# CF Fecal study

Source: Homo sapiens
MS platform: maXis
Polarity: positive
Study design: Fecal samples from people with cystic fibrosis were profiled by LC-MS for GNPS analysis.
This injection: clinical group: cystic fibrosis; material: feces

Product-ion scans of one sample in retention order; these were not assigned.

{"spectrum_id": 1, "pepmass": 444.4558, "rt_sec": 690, "data": {"444.4568": 100,"297.2791": 19,"135.1151": 10,"107.0892": 8,"427.3532": 7,"137.1309": 6,"298.2815": 5,"265.2551": 5,"442.4331": 4,"163.1470": 4,"110.1071": 4,"412.3475": 4}}

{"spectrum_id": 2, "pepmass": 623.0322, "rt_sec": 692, "data": {"623.0339": 100,"540.0111": 89,"477.9901": 57,"558.0116": 48,"393.9713": 40,"331.9559": 38,"457.9861": 36,"373.9697": 36,"455.9853": 36,"475.9982": 36,"290.9311": 33,"604.5999": 32,"351.9637": 32,"264.2669": 31,"262.2489": 28,"559.0218": 28,"204.9718": 27,"413.9735": 27,"541.0031": 26,"289.9431": 25,"620.4741": 24,"329.9567": 22,"353.9533": 22,"415.9720": 21,"263.2577": 21,"247.9286": 20,"319.2238": 20,"395.9706": 19}}

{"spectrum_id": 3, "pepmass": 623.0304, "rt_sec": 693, "data": {"623.0309": 100,"540.0028": 83,"619.4830": 51,"331.9537": 39,"477.9871": 34,"558.0129": 32,"264.2697": 26,"415.9792": 25,"475.9972": 23,"351.9574": 23,"455.9836": 22,"352.9409": 21,"604.5934": 21,"621.5068": 20,"393.9756": 20,"289.9437": 19,"620.4981": 18,"413.9738": 17,"494.0032": 17,"620.3729": 16,"274.9354": 15,"495.9898": 15,"608.4318": 14,"262.2506": 14,"290.9265": 14,"269.9313": 13,"589.4729": 13,"102.0732": 13}}

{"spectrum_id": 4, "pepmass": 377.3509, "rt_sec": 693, "data": {"377.3520": 100,"139.0855": 12,"375.3410": 4,"195.1246": 3}}

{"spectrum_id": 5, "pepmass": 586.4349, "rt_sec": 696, "data": {"586.4371": 100,"494.3738": 22,"157.1021": 19,"119.0849": 17,"133.1000": 16,"145.1021": 16,"147.1169": 16,"213.0760": 16,"171.1172": 16,"175.1490": 12,"107.0849": 11,"185.1331": 11,"399.2730": 11,"105.0690": 10,"121.1016": 10,"495.3753": 10,"335.2687": 10,"131.0871": 10,"185.0838": 10,"279.2310": 9,"177.0843": 9,"197.1331": 9,"181.1217": 9,"161.1349": 9,"144.0909": 9,"267.2179": 8,"243.2122": 8,"584.4243": 8}}

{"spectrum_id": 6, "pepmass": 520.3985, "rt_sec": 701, "data": {"520.3989": 100,"250.1462": 31,"191.1053": 16,"278.1379": 15,"149.0957": 14,"296.1524": 11,"208.0607": 11,"150.0982": 10,"201.1659": 9,"297.1506": 8,"450.4034": 7}}

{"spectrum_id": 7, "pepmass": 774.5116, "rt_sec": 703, "data": {"774.5063": 100,"334.1664": 17,"714.4900": 14,"654.4761": 10,"316.1577": 10,"288.1596": 9,"242.1522": 9,"279.2317": 8,"715.4784": 8,"317.1553": 8,"600.3412": 7,"542.3487": 6,"306.1692": 6,"270.1443": 6,"771.5721": 5,"715.5775": 5}}

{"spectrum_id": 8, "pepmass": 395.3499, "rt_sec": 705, "data": {"395.3491": 100,"393.2991": 24,"350.3355": 4}}

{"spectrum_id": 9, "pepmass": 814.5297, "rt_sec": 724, "data": {"814.5244": 100,"811.5504": 36,"249.1129": 33,"812.5540": 31,"812.0496": 28,"177.1146": 28,"513.3954": 28,"293.1378": 26,"166.0892": 26,"144.0772": 25,"557.4193": 19,"149.0968": 18,"221.1377": 17,"175.1327": 14,"133.0888": 13,"188.1038": 13,"99.0428": 11,"210.1173": 11,"250.1105": 10,"145.0511": 10,"811.6138": 10,"247.0948": 10,"203.1233": 9,"558.4238": 9,"175.1006": 9,"271.1436": 9,"134.0879": 8,"439.3866": 8}}

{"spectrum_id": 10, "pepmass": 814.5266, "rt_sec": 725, "data": {"814.5299": 100,"293.1376": 47,"812.0457": 45,"149.0961": 43,"812.5496": 39,"177.1101": 35,"144.0762": 33,"166.0904": 33,"558.4252": 32,"557.4236": 29,"133.0877": 24,"249.1118": 23,"513.3943": 20,"188.1016": 18,"233.1746": 18,"203.1256": 15,"805.5122": 14,"811.5629": 13,"210.1175": 13,"357.2811": 12,"485.3867": 12,"243.1538": 11,"379.2229": 11,"150.0993": 11,"175.1328": 10,"273.1165": 10,"145.0512": 10,"810.6003": 9}}

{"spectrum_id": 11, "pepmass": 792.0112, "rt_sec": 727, "data": {"792.0085": 100,"149.0955": 72,"513.3973": 35,"557.4218": 32,"133.0866": 29,"188.1026": 29,"144.0769": 29,"790.0344": 29,"177.1128": 28,"293.1403": 27,"221.1365": 22,"166.0876": 19,"788.5391": 17,"249.1133": 15,"250.1109": 15,"789.5381": 15,"784.4963": 15,"155.0982": 14,"99.0431": 14,"283.1804": 14,"124.0794": 13,"111.0887": 12,"569.3032": 12,"514.3961": 12,"247.0968": 11,"413.3777": 11,"783.4965": 11,"113.0577": 10}}

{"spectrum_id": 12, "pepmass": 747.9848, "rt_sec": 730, "data": {"747.9854": 100,"177.1117": 84,"166.0895": 61,"133.0845": 59,"149.0968": 59,"249.1145": 42,"293.1381": 42,"144.0783": 39,"746.0129": 38,"745.4941": 35,"99.0467": 28,"393.2095": 28,"581.4576": 27,"513.4016": 23,"189.1216": 23,"184.0724": 22,"478.2124": 22,"740.4785": 22,"247.0954": 21,"745.4126": 20,"188.1020": 20,"557.4237": 20,"265.1662": 19,"150.0983": 19,"145.0801": 18,"302.2171": 16,"414.3094": 16,"232.1307": 16}}

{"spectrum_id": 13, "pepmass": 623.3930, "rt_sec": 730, "data": {"621.3920": 100,"623.3943": 39,"540.0059": 28,"285.0912": 26,"341.1510": 20,"342.1581": 20,"343.1618": 15,"477.9906": 15,"603.3802": 13,"393.9721": 12,"558.0172": 10,"295.1429": 10,"331.9492": 10,"397.2205": 10,"274.9350": 10,"411.9868": 9,"287.0918": 9,"264.2650": 9,"455.9821": 9,"283.1485": 9,"191.0115": 9,"290.9300": 9,"416.0226": 8,"299.1111": 8,"620.3831": 8,"231.0782": 8,"457.9904": 8,"142.9388": 8}}

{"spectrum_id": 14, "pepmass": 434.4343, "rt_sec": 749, "data": {"434.4348": 100,"109.0983": 6}}

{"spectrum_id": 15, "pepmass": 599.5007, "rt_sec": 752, "data": {"599.4987": 100,"537.3904": 85,"597.4105": 61,"580.5652": 34,"298.3095": 33,"538.3911": 29,"581.5656": 22,"562.5549": 19,"281.3037": 17,"280.3004": 15,"278.2849": 13,"564.5657": 12,"563.5574": 12,"582.5629": 10,"321.2394": 9,"315.2351": 8,"151.1470": 8,"137.1311": 7,"279.2333": 7,"307.2653": 7,"269.3026": 6,"95.0856": 6,"299.3098": 5}}

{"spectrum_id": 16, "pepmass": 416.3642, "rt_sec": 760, "data": {"416.3652": 100,"151.0755": 84,"150.0658": 27,"191.1083": 13,"205.1199": 9,"121.0645": 8,"152.0785": 8,"122.0723": 7,"414.3706": 7,"164.0840": 5,"177.0909": 5,"178.0902": 4,"176.0817": 4}}

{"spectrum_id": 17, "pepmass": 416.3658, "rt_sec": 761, "data": {"151.0756": 100,"416.3656": 90,"191.1078": 20,"150.0679": 15,"152.0806": 11,"177.0904": 4,"107.0488": 4,"122.0722": 4,"123.0810": 4,"135.0801": 2,"205.1232": 2,"192.1096": 2,"163.0759": 2}}

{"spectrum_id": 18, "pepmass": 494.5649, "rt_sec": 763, "data": {"494.5652": 100,"283.2678": 4}}

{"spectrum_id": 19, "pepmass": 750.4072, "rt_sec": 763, "data": {"709.3798": 100,"711.3802": 73,"710.3817": 62,"712.3781": 15,"748.5281": 12,"747.4974": 10,"233.0791": 10,"694.3472": 8,"748.6204": 7,"255.2118": 5,"339.3042": 5,"694.5806": 5,"168.0959": 4,"269.1034": 4,"713.3887": 4}}

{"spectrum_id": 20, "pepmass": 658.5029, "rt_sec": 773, "data": {"658.5024": 100,"321.2410": 27,"655.4931": 16,"656.4868": 14,"546.3778": 13,"337.2729": 12,"547.3784": 10,"434.2458": 10,"322.2446": 9,"131.0819": 8,"317.2033": 7,"655.5986": 6,"377.2666": 6,"280.2742": 6,"602.5230": 5,"416.2414": 4}}

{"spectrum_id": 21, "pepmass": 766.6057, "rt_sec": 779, "data": {"766.6038": 100,"603.5333": 39,"604.5388": 25,"764.5851": 13,"601.5214": 9,"214.9864": 6,"717.5047": 5,"710.6166": 5,"602.5152": 5,"184.0748": 4}}

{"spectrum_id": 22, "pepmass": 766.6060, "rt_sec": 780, "data": {"766.6071": 100,"603.5330": 49,"604.5346": 34,"184.0734": 23,"165.0907": 16,"321.2425": 10,"764.5978": 10,"764.5574": 9,"104.1058": 9,"602.5186": 9,"764.5128": 8,"763.5700": 8,"601.5193": 8,"763.6464": 8,"717.5035": 6,"427.3576": 6,"653.4263": 6,"709.6068": 6,"762.5394": 6,"163.1505": 5}}

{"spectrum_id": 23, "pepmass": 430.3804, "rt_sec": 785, "data": {"165.0916": 100,"430.3814": 83,"164.0836": 22,"166.0948": 11,"137.0960": 9,"205.1224": 8,"177.0915": 8,"136.0878": 7,"163.1117": 5,"191.1076": 5,"149.0974": 5,"121.0660": 3,"175.1133": 2,"109.0997": 2,"219.1381": 2}}

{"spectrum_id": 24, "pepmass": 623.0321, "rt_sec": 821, "data": {"623.0321": 100,"540.0065": 60,"475.9858": 39,"393.9710": 36,"558.0140": 33,"290.9236": 30,"331.9528": 30,"415.9667": 29,"540.0931": 26,"394.9715": 24,"351.9585": 22,"477.9922": 21,"289.9479": 21,"353.9606": 19,"413.9768": 17,"395.9714": 17,"455.9865": 17,"274.9294": 16,"311.9492": 15,"125.9940": 13,"559.0153": 13}}

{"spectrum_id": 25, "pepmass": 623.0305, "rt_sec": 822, "data": {"623.0288": 100,"540.0022": 55,"475.9901": 52,"331.9533": 38,"558.0136": 33,"352.9441": 27,"455.9847": 27,"393.9752": 26,"185.9541": 23,"415.9621": 22,"413.9726": 17,"291.9357": 16,"351.9613": 16,"477.9910": 15,"373.9684": 14,"267.9401": 14,"349.9569": 13,"478.9823": 13,"416.9599": 12}}

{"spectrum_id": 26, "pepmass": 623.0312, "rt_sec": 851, "data": {"540.0034": 100,"623.0315": 95,"477.9880": 49,"558.0168": 46,"475.9938": 34,"331.9528": 31,"393.9694": 29,"415.9724": 26,"455.9863": 26,"413.9761": 24,"287.9462": 22,"352.9426": 18,"245.9377": 18,"351.9576": 17,"289.9421": 16,"191.9599": 15,"269.9376": 13,"290.9223": 13,"435.9905": 13,"541.0021": 12,"457.9799": 12,"311.9475": 12,"333.9508": 12,"168.0020": 12,"248.9191": 12,"371.9649": 11,"125.9908": 10,"336.9481": 10}}

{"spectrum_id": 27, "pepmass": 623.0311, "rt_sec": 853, "data": {"623.0312": 100,"540.0013": 73,"477.9878": 35,"558.0176": 33,"455.9856": 30,"331.9523": 26,"413.9727": 25,"393.9698": 22,"475.9940": 22,"351.9589": 21,"267.9431": 18,"415.9709": 18,"289.9415": 18,"541.0051": 15,"208.9665": 13,"287.9503": 13,"311.9469": 12,"291.9361": 12,"206.9702": 12,"349.9626": 11,"373.9604": 11,"245.9390": 11,"290.9260": 9,"248.9796": 9,"270.9763": 9,"456.9845": 8,"125.9906": 8,"478.9775": 8}}

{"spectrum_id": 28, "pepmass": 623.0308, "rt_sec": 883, "data": {"623.0312": 100,"540.0038": 62,"393.9712": 49,"477.9913": 40,"558.0129": 37,"455.9894": 30,"475.9928": 26,"413.9745": 22,"289.9420": 19,"331.9521": 19,"351.9573": 19,"415.9724": 15,"267.9337": 12,"396.9505": 12,"309.9527": 11,"391.9792": 10,"292.9232": 10,"373.9635": 10,"270.9244": 9,"353.9543": 9,"329.9664": 9,"287.9495": 9,"186.9604": 9,"416.9576": 9,"352.9421": 8,"245.9339": 8,"336.9445": 8,"457.9861": 8}}

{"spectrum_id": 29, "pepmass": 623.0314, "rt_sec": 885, "data": {"623.0297": 100,"540.0079": 94,"477.9864": 47,"331.9535": 34,"393.9706": 33,"558.0157": 32,"475.9962": 31,"413.9760": 30,"352.9397": 24,"415.9713": 24,"455.9890": 20,"395.9696": 13,"289.9384": 13,"457.9861": 12,"411.9828": 12,"287.9513": 11,"291.9417": 11,"311.9497": 11,"269.9370": 11,"329.9604": 11,"274.9288": 11,"243.9411": 10,"351.9604": 10,"309.9544": 10,"123.9954": 9,"333.9501": 9,"373.9646": 8,"270.0032": 8}}
